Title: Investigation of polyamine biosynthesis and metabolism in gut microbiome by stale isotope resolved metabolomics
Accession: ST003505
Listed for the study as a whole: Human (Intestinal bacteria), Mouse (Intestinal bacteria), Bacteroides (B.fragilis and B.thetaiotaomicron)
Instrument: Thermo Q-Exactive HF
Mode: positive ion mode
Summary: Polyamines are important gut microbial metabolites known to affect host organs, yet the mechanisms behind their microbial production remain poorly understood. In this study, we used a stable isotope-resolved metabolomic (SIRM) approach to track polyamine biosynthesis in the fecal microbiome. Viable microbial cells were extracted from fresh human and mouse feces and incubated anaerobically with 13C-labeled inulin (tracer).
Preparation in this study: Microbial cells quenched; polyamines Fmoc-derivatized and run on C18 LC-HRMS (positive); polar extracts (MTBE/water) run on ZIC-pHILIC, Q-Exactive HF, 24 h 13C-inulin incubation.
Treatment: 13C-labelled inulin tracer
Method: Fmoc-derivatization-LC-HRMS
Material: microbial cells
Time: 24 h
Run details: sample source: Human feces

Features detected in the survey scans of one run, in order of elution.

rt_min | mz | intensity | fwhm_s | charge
3.22 | 91.0394 | 1.8e6 | 2 | -
3.22 | 344.2273 | 8.4e5 | 5 | -
3.22 | 130.1539 | 5.2e5 | 9 | -
3.22 | 245.1855 | 1.5e6 | 7 | -
3.23 | 120.0236 | 9.0e5 | 5 | -
3.23 | 113.0962 | 7.5e5 | 23 | -
3.23 | 136.0214 | 1.7e6 | 4 | -
3.23 | 178.0166 | 7.1e5 | 7 | -
3.24 | 229.1001 | 2.7e6 | 6 | 1
3.24 | 272.1851 | 1.8e6 | 5 | 1
3.25 | 127.1117 | 7.4e5 | 9 | -
3.25 | 231.9585 | 6.7e5 | 6 | -
3.25 | 149.0447 | 6.2e5 | 7 | -
3.25 | 172.0424 | 1.4e6 | 7 | -
3.25 | 87.0809 | 7.9e5 | 2 | -
3.25 | 95.0859 | 6.9e5 | 16 | -
3.27 | 121.0648 | 5.7e5 | 84 | -
3.27 | 130.0079 | 8.7e5 | 9 | -
3.28 | 91.0394 | 1.8e6 | 6 | -
3.31 | 243.1334 | 2.7e6 | 7 | 1
3.31 | 81.0704 | 2.5e6 | 13 | -
3.31 | 79.0548 | 1.9e6 | 4 | -
3.31 | 121.1012 | 8.6e5 | 20 | -
3.32 | 101.0964 | 1.6e6 | 10 | -
3.32 | 225.1229 | 1.1e6 | 7 | 1
3.34 | 120.0236 | 9.8e5 | 2 | -
3.34 | 88.1125 | 6.1e5 | 81 | -
3.34 | 149.0447 | 5.8e5 | 4 | -
3.36 | 115.1118 | 1.1e6 | 66 | -
3.36 | 137.1323 | 9.1e5 | 21 | -
3.37 | 185.1282 | 2.0e6 | 7 | -
3.37 | 120.0236 | 8.7e5 | 3 | -
3.37 | 130.1226 | 5.7e5 | 5 | 1
3.37 | 149.9773 | 1.4e6 | 11 | 1
3.38 | 91.0394 | 1.9e6 | 3 | -
3.38 | 136.0214 | 1.8e6 | 10 | -
3.38 | 149.0447 | 5.6e5 | 2 | -
3.40 | 385.2438 | 1.5e6 | 5 | 1
3.40 | 102.1280 | 1.3e6 | 25 | -
3.40 | 130.1542 | 5.1e5 | 11 | -
3.41 | 95.0859 | 6.9e5 | 28 | -
3.42 | 81.0705 | 2.2e6 | 2 | -
3.42 | 139.1115 | 1.4e6 | 13 | -
3.42 | 120.0236 | 9.1e5 | 2 | -
3.42 | 555.2442 | 8.7e5 | 10 | 1
3.42 | 102.0916 | 7.2e5 | 7 | -
3.43 | 118.0863 | 6.4e5 | 20 | -
3.43 | 136.0214 | 1.7e6 | 3 | -
3.43 | 101.0964 | 1.5e6 | 2 | -
3.44 | 300.2165 | 3.2e6 | 5 | 1
3.44 | 79.0548 | 1.9e6 | 9 | -
3.44 | 300.1984 | 1.6e6 | 5 | 2
3.44 | 149.0447 | 6.1e5 | 4 | -
3.45 | 129.1274 | 9.1e5 | 15 | -
3.45 | 91.0394 | 1.8e6 | 5 | -
3.49 | 116.0527 | 1.8e6 | 14 | -
3.49 | 136.0214 | 1.7e6 | 5 | -
3.49 | 169.0758 | 1.0e6 | 5 | 1
3.49 | 149.0447 | 5.9e5 | 5 | -
3.49 | 245.1856 | 2.1e6 | 5 | 1
3.49 | 120.0237 | 9.1e5 | 5 | -
3.49 | 181.0969 | 7.5e5 | 6 | -
3.50 | 130.1226 | 5.7e5 | 7 | -
3.50 | 101.0964 | 1.5e6 | 5 | -
3.50 | 130.0079 | 9.2e5 | 8 | -
3.50 | 229.1003 | 8.9e5 | 6 | 1
3.50 | 97.1015 | 6.4e5 | 10 | 1
3.52 | 91.0394 | 1.7e6 | 2 | -
3.52 | 130.1539 | 5.2e5 | 14 | -
3.53 | 109.1013 | 5.8e5 | 31 | -
3.54 | 120.0236 | 9.9e5 | 3 | -
3.54 | 115.0391 | 5.1e5 | 6 | -
3.55 | 340.2589 | 7.7e5 | 6 | 1
3.55 | 262.0917 | 5.5e5 | 6 | 1
3.56 | 91.0394 | 1.8e6 | 9 | -
3.57 | 185.1282 | 2.0e6 | 5 | 1
3.57 | 87.0809 | 8.5e5 | 16 | -
3.57 | 97.1015 | 5.9e5 | 3 | -
3.57 | 139.1115 | 1.5e6 | 6 | -
3.57 | 388.2533 | 9.3e5 | 5 | 1
3.57 | 120.0236 | 8.1e5 | 2 | -
3.57 | 149.9773 | 6.3e5 | 5 | -
3.57 | 149.0446 | 5.5e5 | 1 | -
3.58 | 130.0079 | 8.7e5 | 8 | -
3.58 | 109.1013 | 5.5e5 | 16 | -
3.59 | 81.0704 | 2.3e6 | 13 | -
3.59 | 136.0214 | 1.7e6 | 6 | -
3.59 | 236.1124 | 5.9e5 | 7 | 1
3.60 | 79.0548 | 1.9e6 | 4 | -
3.60 | 101.0964 | 1.6e6 | 7 | -
3.60 | 377.1448 | 5.6e5 | 5 | 1
3.61 | 243.1335 | 8.7e5 | 6 | 1
3.62 | 297.1262 | 7.9e5 | 5 | 1
3.62 | 87.0809 | 7.7e5 | 3 | -
3.62 | 83.0860 | 7.1e5 | 14 | -
3.62 | 97.1015 | 6.1e5 | 16 | -
3.62 | 149.0447 | 6.1e5 | 4 | -
3.62 | 88.1125 | 5.0e5 | 1 | -
3.63 | 139.1115 | 1.5e6 | 3 | -
3.63 | 121.1012 | 7.7e5 | 22 | -
3.65 | 79.0548 | 1.9e6 | 3 | -
3.65 | 136.0214 | 1.7e6 | 2 | -
3.66 | 101.0964 | 1.5e6 | 4 | -
3.66 | 130.0079 | 8.9e5 | 2 | -
3.67 | 120.0236 | 9.1e5 | 2 | -
3.68 | 149.0447 | 5.6e5 | 2 | -
3.69 | 139.1115 | 1.4e6 | 3 | -
3.69 | 120.0236 | 1.0e6 | 2 | -
3.70 | 136.0214 | 1.7e6 | 4 | -
3.70 | 130.1540 | 5.0e5 | 6 | -
3.70 | 79.0548 | 2.0e6 | 3 | -
3.70 | 149.0447 | 6.3e5 | 2 | -
3.71 | 101.0964 | 1.4e6 | 2 | -
3.71 | 328.1861 | 9.0e5 | 6 | 1
3.71 | 88.1125 | 6.3e5 | 14 | -
3.71 | 130.1548 | 5.0e5 | 18 | -
3.72 | 130.0079 | 8.5e5 | 2 | -
3.72 | 300.2165 | 5.6e5 | 5 | 1
3.73 | 87.0809 | 7.9e5 | 14 | -
3.73 | 91.0394 | 1.8e6 | 4 | -
3.73 | 136.0214 | 1.6e6 | 2 | -
3.73 | 101.0964 | 1.5e6 | 3 | -
3.74 | 416.2272 | 1.3e6 | 7 | -
3.74 | 128.9508 | 6.9e5 | 11 | -
3.74 | 118.0863 | 6.6e5 | 7 | -
3.74 | 149.0447 | 5.9e5 | 2 | -
3.75 | 120.0236 | 9.7e5 | 5 | -
3.75 | 130.1539 | 5.5e5 | 5 | -
3.76 | 326.7045 | 2.0e6 | 5 | 2
3.76 | 162.0217 | 1.2e6 | 7 | -
3.76 | 129.1274 | 8.7e5 | 8 | -
3.76 | 491.2857 | 5.5e5 | 5 | 1
3.77 | 81.0704 | 2.2e6 | 2 | -
3.77 | 139.1116 | 1.5e6 | 5 | -
3.77 | 193.0914 | 6.2e5 | 5 | -
3.77 | 279.1697 | 6.1e5 | 5 | 1
3.77 | 95.0859 | 5.5e5 | 1 | -
3.78 | 91.0394 | 1.8e6 | 12 | -
3.78 | 136.0216 | 1.5e6 | 4 | -
3.78 | 79.0548 | 1.8e6 | 2 | -
3.78 | 277.1542 | 7.1e5 | 6 | 1
3.79 | 102.1280 | 1.4e6 | 32 | -
3.79 | 191.0846 | 9.9e5 | 5 | 1
3.79 | 130.0499 | 8.5e5 | 7 | -
3.79 | 80.0500 | 1.1e6 | 47 | 1
3.79 | 236.0583 | 1.0e6 | 6 | -
3.79 | 183.0914 | 6.6e5 | 5 | 1
3.79 | 118.0863 | 5.7e5 | 5 | 1
3.80 | 432.2796 | 8.7e5 | 5 | 1
3.81 | 307.1494 | 1.7e6 | 6 | 1
3.81 | 397.2074 | 7.8e5 | 5 | 1
3.81 | 149.0447 | 5.8e5 | 6 | -
3.82 | 130.1543 | 5.5e5 | 8 | -
3.82 | 344.2536 | 5.1e5 | 5 | 1
3.82 | 262.0916 | 2.2e6 | 7 | 1
3.82 | 288.6783 | 8.3e5 | 7 | 2
3.83 | 115.0391 | 1.5e6 | 9 | 1
3.84 | 120.0236 | 8.6e5 | 4 | -
3.85 | 79.0548 | 1.9e6 | 4 | -
3.85 | 101.0964 | 1.6e6 | 7 | -
3.86 | 139.1115 | 1.4e6 | 2 | -
3.86 | 129.1274 | 8.2e5 | 9 | -
3.86 | 81.0704 | 2.3e6 | 11 | -
3.87 | 149.0447 | 5.7e5 | 4 | -
3.87 | 130.1226 | 5.1e5 | 5 | -
3.88 | 120.0236 | 8.9e5 | 2 | -
3.89 | 101.0964 | 1.5e6 | 7 | -
3.89 | 130.1226 | 5.0e5 | 5 | -
3.91 | 79.0548 | 1.8e6 | 4 | -
3.91 | 118.0863 | 5.5e5 | 3 | -
3.92 | 136.0214 | 1.8e6 | 12 | -
3.92 | 491.2493 | 1.6e6 | 5 | -
3.93 | 87.0809 | 8.4e5 | 9 | -
3.93 | 109.1013 | 6.0e5 | 15 | -
3.93 | 212.1470 | 1.4e6 | 5 | 1
3.94 | 79.0548 | 1.8e6 | 4 | -
3.94 | 279.1699 | 1.7e6 | 7 | 1
3.94 | 128.9508 | 7.3e5 | 64 | -
3.95 | 81.0705 | 2.1e6 | 3 | 1
3.95 | 83.0860 | 7.4e5 | 27 | -
3.95 | 102.0916 | 7.1e5 | 40 | -
3.96 | 259.0531 | 1.4e6 | 5 | 1
3.96 | 130.1540 | 6.0e5 | 8 | -
3.96 | 376.2224 | 5.6e5 | 10 | 1
3.96 | 149.0447 | 5.3e5 | 2 | -
3.97 | 101.0964 | 1.6e6 | 5 | -
3.97 | 120.0236 | 9.9e5 | 8 | -
3.97 | 562.2897 | 7.0e5 | 6 | 1
3.97 | 91.0394 | 1.7e6 | 2 | -
3.97 | 476.3059 | 6.1e5 | 5 | 1
3.98 | 130.1539 | 6.1e5 | 9 | -
3.98 | 139.1115 | 1.4e6 | 3 | -
3.98 | 123.0441 | 5.8e5 | 12 | 1
4.01 | 79.0548 | 1.8e6 | 4 | -
4.01 | 128.1070 | 1.1e6 | 7 | -
4.01 | 130.0079 | 7.9e5 | 13 | -
4.02 | 91.0394 | 1.7e6 | 3 | -
4.03 | 342.2380 | 1.7e6 | 6 | -
4.03 | 312.1257 | 7.7e5 | 5 | -
4.03 | 123.0441 | 6.9e5 | 7 | -
4.03 | 344.2537 | 5.9e5 | 11 | -
4.03 | 130.1226 | 5.1e5 | 7 | -
4.04 | 135.1166 | 1.2e6 | 13 | -
4.04 | 214.9939 | 5.3e5 | 6 | -
4.05 | 101.0964 | 1.5e6 | 6 | -
4.05 | 170.1173 | 5.9e5 | 5 | -
4.05 | 149.0447 | 5.8e5 | 7 | -
4.05 | 113.0962 | 5.5e5 | 62 | -
4.05 | 229.1542 | 5.2e5 | 6 | -
4.06 | 88.0397 | 9.7e5 | 6 | -
4.06 | 146.0268 | 7.4e5 | 7 | 1
4.07 | 79.0548 | 1.9e6 | 3 | -
4.07 | 178.0530 | 1.2e6 | 7 | 1
4.07 | 115.0390 | 1.0e6 | 5 | 1
4.08 | 148.0391 | 5.8e5 | 11 | -
4.08 | 109.1013 | 5.8e5 | 3 | -
4.09 | 139.1115 | 1.5e6 | 8 | -
4.09 | 224.0735 | 7.5e5 | 6 | 1
4.09 | 88.1125 | 6.1e5 | 17 | -
4.10 | 91.0394 | 1.8e6 | 10 | -
4.10 | 130.1543 | 5.3e5 | 14 | -
4.10 | 118.0863 | 7.1e5 | 11 | 1
4.11 | 453.3427 | 7.2e5 | 5 | 1
4.11 | 247.1284 | 1.1e6 | 8 | 1
4.11 | 120.0236 | 9.2e5 | 7 | -
4.11 | 215.9780 | 6.3e5 | 9 | 1
4.13 | 118.0863 | 6.7e5 | 13 | -
4.14 | 149.0447 | 5.9e5 | 5 | -
4.14 | 101.0964 | 1.4e6 | 1 | -
4.15 | 136.0214 | 1.7e6 | 12 | -
4.16 | 120.0236 | 9.4e5 | 4 | -
4.18 | 79.0548 | 1.8e6 | 6 | -
4.18 | 101.0964 | 1.6e6 | 4 | -
4.19 | 130.0079 | 8.0e5 | 4 | -
4.19 | 149.0447 | 5.6e5 | 2 | -
4.20 | 277.1179 | 1.8e6 | 5 | 1
4.20 | 130.1545 | 5.6e5 | 9 | -
4.21 | 276.1260 | 1.7e6 | 5 | 1
4.21 | 87.0809 | 8.1e5 | 9 | -
4.21 | 136.0214 | 1.7e6 | 3 | -
4.21 | 198.1275 | 6.8e5 | 7 | 1
4.22 | 143.1429 | 8.0e5 | 26 | -
4.24 | 91.0394 | 1.8e6 | 5 | -
4.25 | 83.0860 | 6.8e5 | 5 | -
4.25 | 102.1280 | 1.4e6 | 5 | -
4.26 | 136.0214 | 1.7e6 | 4 | -
4.26 | 135.1167 | 1.1e6 | 5 | -
4.26 | 149.0447 | 6.4e5 | 5 | -
4.27 | 129.1274 | 9.0e5 | 38 | -
4.28 | 79.0548 | 1.8e6 | 4 | -
4.28 | 101.0965 | 1.5e6 | 1 | -
4.28 | 242.1535 | 1.3e6 | 5 | 1
4.28 | 97.1015 | 5.8e5 | 12 | -
4.28 | 130.1541 | 5.4e5 | 8 | -
4.30 | 135.1166 | 1.2e6 | 2 | -
4.30 | 130.0080 | 7.6e5 | 3 | -
4.31 | 149.0447 | 5.6e5 | 4 | -
4.32 | 136.0214 | 1.7e6 | 3 | -
4.33 | 439.2908 | 1.4e6 | 7 | 1
4.34 | 135.1166 | 1.1e6 | 3 | -
4.34 | 127.1118 | 7.5e5 | 59 | 1
4.34 | 130.1543 | 5.9e5 | 6 | -
4.34 | 130.0079 | 7.8e5 | 3 | -
4.34 | 109.1013 | 5.6e5 | 15 | 1
4.35 | 505.3014 | 1.3e6 | 5 | 1
4.35 | 149.9773 | 6.7e5 | 51 | -
4.36 | 120.0236 | 8.9e5 | 9 | -
4.36 | 149.0447 | 6.2e5 | 3 | -
4.37 | 81.0704 | 2.3e6 | 8 | -
4.37 | 136.0214 | 1.8e6 | 4 | -
4.37 | 263.9305 | 6.6e5 | 5 | 1
4.38 | 79.0548 | 1.8e6 | 4 | -
4.39 | 120.0809 | 5.6e5 | 7 | -
4.39 | 137.0595 | 7.3e5 | 267 | -
4.39 | 109.1013 | 6.1e5 | 6 | -
4.40 | 139.1115 | 1.5e6 | 9 | -
4.41 | 130.1226 | 5.3e5 | 8 | -
4.41 | 316.1286 | 1.4e6 | 5 | -
4.41 | 97.0651 | 5.1e5 | 12 | -
4.42 | 134.0599 | 5.4e5 | 6 | -
4.42 | 130.1548 | 6.2e5 | 9 | -
4.43 | 102.0916 | 7.2e5 | 39 | -
4.43 | 88.1125 | 6.6e5 | 23 | -
4.43 | 97.1015 | 5.7e5 | 23 | -
4.44 | 91.0394 | 1.9e6 | 10 | -
4.44 | 79.0548 | 1.9e6 | 3 | -
4.45 | 139.1115 | 1.5e6 | 2 | -
4.46 | 229.1542 | 6.1e5 | 6 | -
4.47 | 376.1860 | 2.7e6 | 6 | 2
4.47 | 81.0704 | 2.3e6 | 25 | -
4.47 | 79.0548 | 1.9e6 | 7 | -
4.47 | 101.0964 | 1.6e6 | 11 | -
4.48 | 751.3645 | 1.5e6 | 5 | 1
4.48 | 120.0236 | 9.3e5 | 3 | -
4.48 | 149.0447 | 5.7e5 | 7 | -
4.49 | 130.1540 | 6.1e5 | 15 | -
4.50 | 284.1388 | 7.1e5 | 5 | 1
4.51 | 91.0394 | 1.7e6 | 4 | -
4.51 | 139.1115 | 1.5e6 | 3 | -
4.51 | 135.1166 | 1.2e6 | 35 | -
4.51 | 130.0079 | 7.8e5 | 9 | -
4.51 | 121.1012 | 7.7e5 | 68 | -
4.51 | 83.0860 | 7.2e5 | 25 | -
4.53 | 149.0446 | 5.7e5 | 2 | -
4.53 | 91.0394 | 1.7e6 | 11 | -
4.53 | 139.1115 | 1.4e6 | 4 | -
4.53 | 109.1013 | 5.6e5 | 7 | -
4.55 | 318.6726 | 8.8e5 | 5 | 1
4.55 | 636.3379 | 8.3e5 | 5 | 1
4.55 | 130.1541 | 5.6e5 | 5 | -
4.57 | 205.1002 | 7.3e5 | 5 | -
4.57 | 101.0963 | 1.6e6 | 7 | -
4.58 | 758.4066 | 1.4e6 | 5 | 1
4.58 | 473.2752 | 6.8e5 | 5 | 1
4.59 | 136.0215 | 1.6e6 | 3 | -
4.59 | 118.0863 | 7.4e5 | 16 | -
4.59 | 204.1050 | 9.2e5 | 5 | 1
4.60 | 130.1540 | 6.2e5 | 11 | -
4.61 | 127.1117 | 7.1e5 | 1 | -
4.61 | 79.0548 | 1.8e6 | 8 | -
4.61 | 149.0447 | 6.0e5 | 8 | -
4.62 | 136.0213 | 1.7e6 | 15 | -
4.63 | 139.1115 | 1.4e6 | 7 | -
4.64 | 179.0852 | 1.2e6 | 7 | -
4.65 | 368.2325 | 6.2e5 | 5 | 1
4.67 | 195.0617 | 1.1e6 | 5 | 1
4.67 | 197.0685 | 5.5e5 | 5 | -
4.67 | 531.2998 | 5.0e5 | 5 | 1
4.69 | 530.2966 | 1.8e6 | 5 | -
4.69 | 139.1115 | 1.4e6 | 1 | -
4.70 | 179.0634 | 9.3e5 | 7 | -
4.70 | 149.0447 | 5.9e5 | 6 | -
4.70 | 533.3217 | 5.1e5 | 9 | 2
4.71 | 101.0964 | 1.5e6 | 1 | -
4.71 | 139.1115 | 1.4e6 | 2 | -
4.73 | 120.0236 | 9.6e5 | 8 | -
4.73 | 150.0265 | 1.0e6 | 258 | -
4.73 | 143.0394 | 6.7e5 | 173 | -
4.74 | 109.1013 | 7.7e5 | 13 | -
4.75 | 120.0236 | 8.5e5 | 7 | -
4.77 | 127.1117 | 7.6e5 | 10 | -
4.77 | 550.7917 | 3.1e6 | 7 | 2
4.78 | 513.2864 | 6.1e5 | 5 | 2
4.78 | 142.1225 | 5.4e5 | 7 | 1
4.78 | 149.0447 | 6.0e5 | 2 | -
4.78 | 173.0806 | 5.7e5 | 7 | -
4.79 | 127.1118 | 7.7e5 | 16 | -
4.79 | 109.1014 | 6.7e5 | 50 | -
4.79 | 130.1541 | 6.6e5 | 9 | -
4.80 | 217.1067 | 2.4e6 | 7 | -
4.80 | 79.0548 | 1.9e6 | 10 | -
4.80 | 91.0394 | 1.7e6 | 4 | -
4.80 | 101.0964 | 1.5e6 | 11 | -
4.80 | 115.1118 | 1.2e6 | 80 | -
4.80 | 95.0859 | 6.8e5 | 144 | -
4.81 | 129.1274 | 9.1e5 | 21 | -
4.81 | 87.0809 | 8.2e5 | 31 | -
4.81 | 130.0079 | 8.1e5 | 12 | -
4.81 | 83.0860 | 7.3e5 | 18 | -
4.81 | 97.1015 | 5.7e5 | 7 | -
4.82 | 284.1389 | 9.3e5 | 5 | 1
4.82 | 213.1594 | 1.5e6 | 7 | 1
4.82 | 247.1284 | 6.0e5 | 6 | 1
4.83 | 135.0803 | 1.3e6 | 2 | -
4.85 | 136.0214 | 1.7e6 | 3 | -
4.87 | 218.2111 | 2.7e6 | 5 | 1
4.88 | 79.0548 | 1.8e6 | 1 | -
4.88 | 119.0856 | 7.7e5 | 4 | -
4.88 | 87.0809 | 7.3e5 | 4 | 1
4.89 | 174.1850 | 1.6e6 | 5 | 1
4.89 | 139.1116 | 1.5e6 | 3 | -
4.89 | 130.1226 | 5.0e5 | 4 | -
4.90 | 821.4386 | 1.4e6 | 6 | 1
4.90 | 321.1303 | 1.1e6 | 7 | 1
4.90 | 147.0650 | 8.4e5 | 5 | 1
4.90 | 119.0856 | 7.9e5 | 7 | 1
4.90 | 107.0857 | 5.6e5 | 5 | -
4.90 | 129.0547 | 9.1e5 | 6 | 1
4.90 | 448.7649 | 6.9e5 | 6 | 2
4.91 | 411.2231 | 1.6e6 | 5 | 2
4.93 | 136.0214 | 1.8e6 | 4 | -
4.93 | 130.1543 | 6.8e5 | 13 | -
4.93 | 130.1225 | 5.0e5 | 2 | -
4.93 | 88.1125 | 7.8e5 | 32 | -
4.94 | 448.3413 | 1.4e6 | 5 | 1
4.95 | 91.0394 | 1.8e6 | 5 | -
4.95 | 101.0964 | 1.6e6 | 3 | -
4.95 | 87.0809 | 8.2e5 | 14 | -
4.95 | 139.1115 | 1.6e6 | 3 | -
4.96 | 614.3021 | 9.0e5 | 5 | 1
4.97 | 79.0548 | 1.9e6 | 7 | -
4.98 | 91.0394 | 1.7e6 | 4 | -
4.98 | 101.0964 | 1.5e6 | 4 | -
4.98 | 130.1543 | 7.9e5 | 12 | -
4.99 | 261.1440 | 2.8e6 | 6 | 1
4.99 | 262.2372 | 1.5e6 | 5 | 1
4.99 | 197.1170 | 1.5e6 | 6 | 1
4.99 | 118.0863 | 6.0e5 | 13 | -
5.00 | 136.0214 | 1.7e6 | 5 | -
5.00 | 80.0500 | 1.2e6 | 69 | -
